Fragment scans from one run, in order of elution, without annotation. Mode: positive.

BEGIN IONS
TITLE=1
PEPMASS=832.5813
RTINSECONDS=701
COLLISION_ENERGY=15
125.000 68
146.981 79
171.150 93
173.078 86
184.069 144
184.074 681
279.916 143
341.303 81
406.247 74
441.927 152
495.262 64
592.698 68
649.518 999
650.522 526
651.513 112
651.536 158
679.429 76
681.898 66
704.935 75
773.484 71
773.506 475
773.519 200
774.507 381
775.491 77
777.479 129
787.760 74
832.573 763
832.592 486
END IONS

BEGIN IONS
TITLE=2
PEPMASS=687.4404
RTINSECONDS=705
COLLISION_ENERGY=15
318.863 15
399.462 14
512.814 24
647.658 22
653.179 30
669.429 25
685.429 44
687.439 999
END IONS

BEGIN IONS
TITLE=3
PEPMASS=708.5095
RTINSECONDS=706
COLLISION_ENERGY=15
251.049 12
327.079 115
328.082 29
383.139 182
384.142 53
439.203 458
440.207 107
441.206 39
495.264 999
496.268 358
497.272 63
551.326 622
552.330 219
553.323 16
553.334 61
607.389 554
608.394 249
609.398 71
663.452 685
664.454 355
665.460 66
666.463 12
708.511 76
END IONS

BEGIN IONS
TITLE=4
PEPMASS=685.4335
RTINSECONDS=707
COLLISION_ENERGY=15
685.433 999
685.489 5
END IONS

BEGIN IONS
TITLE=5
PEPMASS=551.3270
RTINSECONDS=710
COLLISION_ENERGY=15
153.073 44
163.140 41
216.021 45
228.096 41
251.050 62
299.344 40
327.077 999
327.774 40
328.080 247
328.089 72
383.137 449
383.144 219
384.142 95
384.150 42
425.945 38
439.191 165
439.204 745
440.205 119
492.367 40
495.258 563
495.269 543
496.262 186
496.271 265
497.083 41
497.271 69
501.959 42
551.322 99
551.334 100
END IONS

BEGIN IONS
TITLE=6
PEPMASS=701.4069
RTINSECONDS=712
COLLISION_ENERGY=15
159.115 32
184.072 226
266.177 29
297.286 37
313.960 39
425.265 32
432.765 35
452.283 32
456.381 30
474.295 53
506.929 34
517.838 43
549.088 32
569.608 68
578.360 47
580.757 50
592.362 58
599.774 30
618.112 67
653.354 30
654.075 47
671.772 37
678.781 69
679.437 36
690.855 40
691.667 39
694.765 62
701.410 999
END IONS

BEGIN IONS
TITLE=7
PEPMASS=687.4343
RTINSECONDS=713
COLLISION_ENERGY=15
89.061 323
243.120 283
338.207 346
346.340 401
363.846 315
374.223 606
380.728 307
388.337 315
433.252 299
439.282 393
443.778 307
484.036 315
486.890 441
512.819 629
520.065 999
523.988 307
532.836 739
545.332 315
581.346 370
603.463 425
624.354 307
635.396 574
662.717 425
672.389 323
674.426 330
683.494 527
685.531 519
687.427 734
END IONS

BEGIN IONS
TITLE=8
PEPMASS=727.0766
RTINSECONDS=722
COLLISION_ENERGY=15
227.200 999
244.163 530
266.187 651
343.216 363
443.774 371
457.469 356
534.316 394
539.352 439
557.319 477
565.171 840
572.345 409
600.371 643
613.372 507
614.770 689
631.659 447
635.408 431
681.444 363
683.280 462
685.429 697
686.030 538
688.447 424
688.929 379
702.681 379
705.761 772
707.454 583
709.435 416
719.026 560
720.623 401
END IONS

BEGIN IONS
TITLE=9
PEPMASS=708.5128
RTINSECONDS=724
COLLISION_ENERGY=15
327.072 119
383.141 183
424.758 128
439.201 300
457.183 99
495.256 293
495.267 999
496.266 466
551.326 607
552.330 164
563.696 111
599.664 135
607.384 287
607.398 124
608.385 171
608.399 165
609.401 102
610.956 99
645.933 125
656.749 122
657.849 128
663.452 645
664.448 193
664.464 111
681.163 119
682.431 142
695.112 154
701.511 102
END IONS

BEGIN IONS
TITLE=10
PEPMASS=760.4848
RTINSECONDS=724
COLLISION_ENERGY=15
86.098 72
86.100 32
117.093 18
125.001 54
164.110 30
184.074 999
185.077 47
185.084 20
380.874 20
385.262 23
404.850 32
451.263 39
470.026 22
493.496 36
581.110 27
600.880 19
610.713 29
625.763 19
666.719 41
677.677 19
693.765 22
701.102 24
707.679 23
709.448 32
714.293 20
740.302 46
755.975 24
760.493 40
END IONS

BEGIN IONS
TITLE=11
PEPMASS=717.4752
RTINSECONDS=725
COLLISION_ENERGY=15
119.086 330
184.071 458
184.078 306
336.015 793
439.946 624
450.283 330
455.815 602
466.237 323
469.287 382
518.828 521
563.103 595
576.373 588
580.363 360
581.373 323
601.039 521
619.369 690
639.387 316
644.232 999
645.409 411
659.479 513
688.234 360
689.274 463
692.470 301
696.932 419
701.940 301
702.647 338
708.609 602
709.314 367
END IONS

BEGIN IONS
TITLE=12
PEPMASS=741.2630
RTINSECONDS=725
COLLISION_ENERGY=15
184.076 341
318.698 283
359.206 336
467.283 380
566.364 384
578.351 413
606.877 384
617.894 274
624.864 307
626.716 432
642.407 380
649.913 279
650.175 306
650.409 298
673.657 355
690.098 312
701.726 697
704.847 476
710.910 293
723.836 428
726.128 298
726.470 437
728.870 999
729.070 701
734.463 288
735.132 274
739.062 327
741.261 417
END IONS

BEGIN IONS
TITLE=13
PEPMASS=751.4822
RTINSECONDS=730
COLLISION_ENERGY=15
164.110 222
184.075 548
363.203 298
401.259 270
415.933 284
443.296 305
472.548 270
499.298 381
540.333 395
549.321 278
549.335 326
581.344 513
590.364 409
623.374 236
628.129 326
636.739 222
646.385 278
665.419 250
687.962 243
715.453 999
715.961 368
728.490 278
730.103 312
733.153 444
735.119 465
746.146 395
747.801 243
751.484 236
END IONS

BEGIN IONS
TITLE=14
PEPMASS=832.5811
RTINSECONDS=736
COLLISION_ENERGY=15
89.063 37
133.102 36
146.981 35
146.985 62
184.073 263
341.306 104
489.238 54
528.798 40
585.851 97
620.126 57
627.537 54
649.517 661
650.515 223
650.526 159
651.521 71
673.958 44
710.960 48
713.447 34
717.942 40
748.478 45
754.453 33
773.504 686
774.510 244
775.513 161
776.529 49
811.171 45
824.371 40
832.574 999
END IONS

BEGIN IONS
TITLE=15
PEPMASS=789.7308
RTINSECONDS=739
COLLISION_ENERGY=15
86.097 140
124.998 85
125.003 29
153.146 31
184.073 999
185.072 160
185.079 84
186.077 35
292.197 35
361.273 52
437.285 74
442.460 32
476.277 38
533.335 44
539.985 31
557.683 66
559.354 31
576.041 30
587.054 30
606.716 29
621.367 30
681.431 112
708.451 30
709.953 37
733.515 39
751.984 48
782.546 55
788.156 51
END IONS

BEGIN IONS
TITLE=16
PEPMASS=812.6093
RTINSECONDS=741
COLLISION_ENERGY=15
86.097 104
124.999 57
151.079 25
184.074 999
185.077 141
186.080 13
504.014 13
511.672 19
520.071 12
538.650 21
555.481 17
579.951 18
628.531 18
629.539 15
631.467 21
635.403 20
737.460 15
753.508 15
754.472 24
774.471 19
778.529 30
782.568 13
803.770 18
805.535 20
809.832 22
810.593 32
812.598 96
812.617 79
END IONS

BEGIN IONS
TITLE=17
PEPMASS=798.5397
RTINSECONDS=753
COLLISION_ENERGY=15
87.100 25
125.000 36
162.956 28
183.812 23
184.073 179
223.894 24
463.778 28
577.512 30
583.794 23
609.624 29
616.481 24
645.769 24
698.781 28
725.704 33
738.526 40
739.459 272
739.475 155
740.438 26
740.469 232
741.456 70
741.469 65
743.440 23
743.451 25
750.492 38
757.957 32
762.726 28
787.595 26
798.537 999
END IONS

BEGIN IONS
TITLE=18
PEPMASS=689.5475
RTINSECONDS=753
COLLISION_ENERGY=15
89.063 12
253.085 6
293.236 6
321.004 9
407.255 7
424.882 17
461.278 6
479.257 7
503.106 6
515.377 8
516.797 5
517.427 7
519.672 19
525.273 8
538.184 6
543.299 5
551.027 6
586.339 12
587.168 7
611.717 6
622.630 8
641.161 8
644.347 9
654.146 13
659.110 10
673.915 9
684.142 8
689.546 999
END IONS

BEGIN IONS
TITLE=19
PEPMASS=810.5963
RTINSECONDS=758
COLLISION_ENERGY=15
60.081 28
86.096 136
124.998 16
125.003 18
133.102 17
146.980 21
162.958 20
184.074 999
185.077 89
402.811 16
593.328 17
605.534 19
606.561 19
625.519 38
626.512 91
626.524 91
626.535 27
627.521 79
627.537 28
628.534 19
750.513 145
751.501 22
751.515 87
752.516 29
752.538 31
808.565 19
808.588 33
810.595 518
END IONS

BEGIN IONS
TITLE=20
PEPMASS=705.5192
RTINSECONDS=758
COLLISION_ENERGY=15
125.002 64
184.076 82
184.144 62
258.112 64
389.224 71
416.283 73
416.928 157
439.209 80
456.128 86
485.796 140
498.367 137
503.812 117
519.568 102
523.650 131
533.535 77
542.298 71
543.344 166
551.317 102
588.748 91
621.703 84
633.413 89
635.517 104
636.392 120
640.382 73
652.729 233
684.734 126
687.056 80
705.518 999
END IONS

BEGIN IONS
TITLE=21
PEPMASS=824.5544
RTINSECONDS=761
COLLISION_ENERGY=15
86.095 32
184.075 89
533.231 27
569.483 39
569.618 49
622.868 33
625.518 35
632.239 26
641.482 37
642.481 38
645.481 123
657.360 60
658.159 27
747.802 45
764.970 46
765.461 94
765.473 353
765.492 335
766.460 26
766.483 196
767.468 76
767.488 133
769.468 39
769.479 93
772.826 26
777.156 38
790.667 30
824.552 999
END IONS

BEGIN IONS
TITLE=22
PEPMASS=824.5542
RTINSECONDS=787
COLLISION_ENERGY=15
162.958 40
184.071 33
322.710 14
439.950 38
503.652 20
595.304 14
603.528 21
603.542 31
604.535 22
624.367 19
641.485 25
641.497 22
645.482 61
645.500 19
679.913 27
701.114 20
710.490 20
765.470 127
765.488 280
766.480 185
766.503 50
767.474 20
767.486 55
767.504 30
769.468 34
769.488 44
808.577 22
824.552 999
END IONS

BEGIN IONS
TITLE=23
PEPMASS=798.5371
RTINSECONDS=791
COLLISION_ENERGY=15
86.097 65
120.966 55
177.089 50
184.074 298
244.146 68
577.515 62
589.696 50
615.473 59
616.483 50
623.243 99
625.519 62
626.736 56
646.404 43
655.933 78
664.020 43
679.116 56
739.462 534
739.476 170
739.771 50
740.466 85
740.480 92
742.475 51
752.856 50
761.091 44
777.808 44
784.087 70
786.597 50
798.539 999
END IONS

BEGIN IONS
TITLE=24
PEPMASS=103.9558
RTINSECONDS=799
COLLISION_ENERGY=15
58.210 999
END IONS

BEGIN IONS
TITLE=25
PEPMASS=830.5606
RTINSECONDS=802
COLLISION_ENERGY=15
86.095 20
124.999 22
146.982 87
184.073 210
339.289 25
489.237 19
624.498 24
625.514 64
626.518 24
645.483 81
646.486 352
647.498 745
648.500 300
649.513 134
649.526 35
650.514 44
769.470 42
770.480 248
771.489 448
772.493 203
773.498 50
773.513 25
774.513 35
774.567 19
823.247 29
827.678 23
828.555 57
830.563 999
END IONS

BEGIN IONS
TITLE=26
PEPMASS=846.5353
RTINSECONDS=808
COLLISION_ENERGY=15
86.096 20
184.072 98
184.077 34
502.327 22
573.976 29
662.462 26
663.463 22
663.479 30
665.492 21
717.185 24
755.601 29
766.315 21
780.539 39
785.461 21
786.450 259
787.460 436
788.466 220
789.452 33
789.479 191
790.475 24
804.549 24
819.495 22
828.514 20
831.605 24
837.526 24
844.515 20
844.534 23
846.535 999
END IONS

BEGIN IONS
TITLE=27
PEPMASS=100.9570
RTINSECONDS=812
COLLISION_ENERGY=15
53.113 999
END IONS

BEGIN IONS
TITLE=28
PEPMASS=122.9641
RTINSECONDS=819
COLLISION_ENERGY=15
84.961 999
109.075 749
END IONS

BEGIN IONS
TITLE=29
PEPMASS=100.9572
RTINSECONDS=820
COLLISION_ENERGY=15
57.456 999
67.683 120
81.748 154
END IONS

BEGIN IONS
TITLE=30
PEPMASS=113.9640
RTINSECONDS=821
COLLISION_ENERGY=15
54.078 999
59.989 579
65.026 631
86.076 403
96.990 245
100.864 719
105.918 333
END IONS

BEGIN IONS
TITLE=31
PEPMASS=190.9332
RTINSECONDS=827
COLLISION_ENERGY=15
90.904 280
92.900 240
105.969 249
107.049 533
109.899 224
109.968 400
112.956 506
113.964 346
116.970 306
121.078 306
122.967 200
130.963 266
132.904 306
135.045 293
138.942 999
143.858 200
150.909 159
150.913 374
150.938 186
152.902 253
174.090 373
END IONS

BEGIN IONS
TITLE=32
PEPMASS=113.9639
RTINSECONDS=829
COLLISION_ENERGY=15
61.912 421
62.034 552
72.937 789
89.981 999
90.120 473
95.873 421
99.009 500
110.018 655
110.129 421
END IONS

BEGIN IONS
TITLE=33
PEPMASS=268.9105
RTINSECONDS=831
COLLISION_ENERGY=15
58.070 248
109.970 165
113.964 188
127.866 323
132.902 999
137.868 338
139.864 307
140.874 443
145.913 135
148.923 173
150.914 278
157.894 128
158.886 165
160.881 173
161.870 143
167.875 135
168.890 134
184.862 255
187.886 194
192.877 308
196.872 195
199.872 135
205.880 300
209.831 143
215.838 172
216.838 143
216.957 158
248.989 203
END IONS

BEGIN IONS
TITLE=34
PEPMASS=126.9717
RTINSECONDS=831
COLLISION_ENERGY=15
57.615 999
END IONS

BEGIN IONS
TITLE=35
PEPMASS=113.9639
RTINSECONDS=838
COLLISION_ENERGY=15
63.975 999
78.041 809
89.002 880
94.925 785
104.107 523
END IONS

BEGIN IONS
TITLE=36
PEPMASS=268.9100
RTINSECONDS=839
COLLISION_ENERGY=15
84.957 411
88.023 477
113.961 244
124.878 254
128.061 255
128.873 488
128.891 330
128.896 267
130.079 455
150.913 377
156.887 555
167.877 366
167.919 500
172.862 999
180.924 255
182.865 322
186.924 444
188.879 355
188.897 389
192.871 252
196.874 411
196.914 333
201.865 366
227.130 544
228.887 322
229.895 389
258.798 255
266.783 255
END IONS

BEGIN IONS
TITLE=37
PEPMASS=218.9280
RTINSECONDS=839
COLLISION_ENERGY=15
96.960 362
113.963 258
117.057 392
131.048 340
132.900 465
137.165 258
138.963 362
143.073 465
143.186 500
150.912 383
150.916 203
155.991 379
156.977 999
181.925 310
192.866 241
193.098 362
194.911 551
214.828 362
215.788 448
END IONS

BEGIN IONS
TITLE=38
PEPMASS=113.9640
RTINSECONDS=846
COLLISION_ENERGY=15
64.978 368
72.938 999
111.930 421
113.961 917
END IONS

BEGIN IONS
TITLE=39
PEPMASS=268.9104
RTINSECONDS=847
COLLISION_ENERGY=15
90.942 382
113.966 357
132.901 421
148.918 206
149.907 294
155.862 999
171.877 284
172.865 274
173.871 274
174.900 225
184.862 558
192.868 240
192.874 197
192.883 333
196.877 206
198.985 519
202.806 215
205.885 304
208.885 215
209.167 343
210.882 891
211.894 225
212.869 215
215.822 186
227.110 255
235.930 284
240.150 255
257.762 255
END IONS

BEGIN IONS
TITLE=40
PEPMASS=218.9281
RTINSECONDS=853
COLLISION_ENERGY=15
72.937 366
104.999 605
115.054 450
118.917 183
118.920 390
120.954 225
123.082 461
130.967 338
131.084 394
132.902 322
132.906 304
133.030 591
133.912 493
133.916 208
136.933 349
149.902 352
151.925 380
160.941 225
201.833 436
205.090 366
217.086 999
END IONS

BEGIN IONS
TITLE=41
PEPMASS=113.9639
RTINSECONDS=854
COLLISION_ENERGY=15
56.024 427
64.037 542
68.887 257
69.883 339
74.877 999
88.978 322
94.923 685
96.941 271
108.978 285
END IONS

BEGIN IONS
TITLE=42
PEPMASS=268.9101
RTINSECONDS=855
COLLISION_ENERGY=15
65.893 265
96.938 277
126.879 265
132.905 981
132.927 421
134.902 265
139.864 275
140.872 638
141.918 385
148.922 253
149.906 311
149.922 385
155.861 537
157.176 301
167.057 253
171.860 289
187.883 523
189.866 337
190.870 289
192.871 806
192.936 277
194.931 253
196.874 421
201.854 325
210.880 999
215.790 397
233.861 277
249.902 409
END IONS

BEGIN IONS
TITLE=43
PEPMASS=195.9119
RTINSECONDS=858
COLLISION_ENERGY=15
55.936 165
67.962 165
68.944 264
72.935 264
79.044 215
80.017 485
89.951 209
96.960 317
106.846 506
110.059 165
111.892 165
113.963 705
114.935 176
116.930 165
120.953 440
124.048 352
130.863 208
131.070 198
132.910 165
138.964 999
139.964 264
160.904 319
163.100 198
177.159 275
182.787 218
188.084 275
188.948 253
193.833 330
END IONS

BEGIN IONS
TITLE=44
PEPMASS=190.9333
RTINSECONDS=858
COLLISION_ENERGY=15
72.935 161
83.923 144
105.071 245
112.956 268
132.122 186
132.904 999
132.909 228
133.065 340
133.904 278
134.059 247
134.902 350
150.917 206
166.930 227
END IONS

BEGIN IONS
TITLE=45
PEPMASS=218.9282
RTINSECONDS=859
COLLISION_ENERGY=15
72.939 207
100.934 145
116.911 196
120.956 196
128.062 155
130.927 258
131.916 235
133.909 502
133.914 999
143.077 185
148.910 238
149.929 145
150.914 413
151.923 785
152.913 196
163.058 527
182.902 165
187.108 172
188.183 599
190.931 155
END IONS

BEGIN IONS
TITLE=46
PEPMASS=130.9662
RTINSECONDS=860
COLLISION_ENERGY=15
72.936 999
END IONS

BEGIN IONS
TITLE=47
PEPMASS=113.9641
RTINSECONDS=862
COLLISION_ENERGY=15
73.887 659
84.047 409
99.997 885
108.126 500
112.019 999
END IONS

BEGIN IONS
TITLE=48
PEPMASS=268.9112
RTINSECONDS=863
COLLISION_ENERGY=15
70.959 114
98.963 176
126.877 153
128.872 104
130.907 126
131.075 263
132.970 187
140.061 165
147.029 187
149.906 670
166.932 252
167.921 159
168.865 137
169.953 121
182.933 110
186.790 258
189.881 241
191.931 159
192.875 198
198.931 280
208.874 148
210.882 999
222.849 247
228.892 115
229.912 269
230.958 110
245.789 143
264.804 192
END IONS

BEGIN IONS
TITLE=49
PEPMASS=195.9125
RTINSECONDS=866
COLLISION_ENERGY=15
64.089 358
72.937 603
73.883 521
82.005 371
87.076 264
97.063 622
103.140 368
104.031 302
113.964 544
114.040 264
114.948 277
116.926 377
117.936 452
118.921 283
119.951 528
127.991 641
133.954 961
134.894 358
135.904 415
136.849 283
138.952 283
139.165 490
139.963 396
155.117 434
163.916 396
172.830 358
185.144 999
192.871 528
END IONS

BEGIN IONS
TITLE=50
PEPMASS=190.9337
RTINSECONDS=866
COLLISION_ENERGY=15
68.941 280
70.943 317
83.969 226
107.048 159
109.146 204
111.970 249
118.921 215
130.898 306
132.904 999
132.909 352
133.906 351
135.045 192
150.915 464
151.812 249
151.917 317
167.152 159
186.935 238
END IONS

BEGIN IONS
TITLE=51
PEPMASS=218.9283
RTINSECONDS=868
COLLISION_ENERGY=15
107.049 202
112.955 149
130.924 202
132.904 617
133.907 117
133.912 212
134.092 298
136.922 584
149.909 242
149.927 213
151.923 999
158.923 191
163.087 234
164.905 181
194.135 202
205.090 191
205.831 149
216.767 223
217.091 170
END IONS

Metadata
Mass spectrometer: Waters SYNAPT G2-S
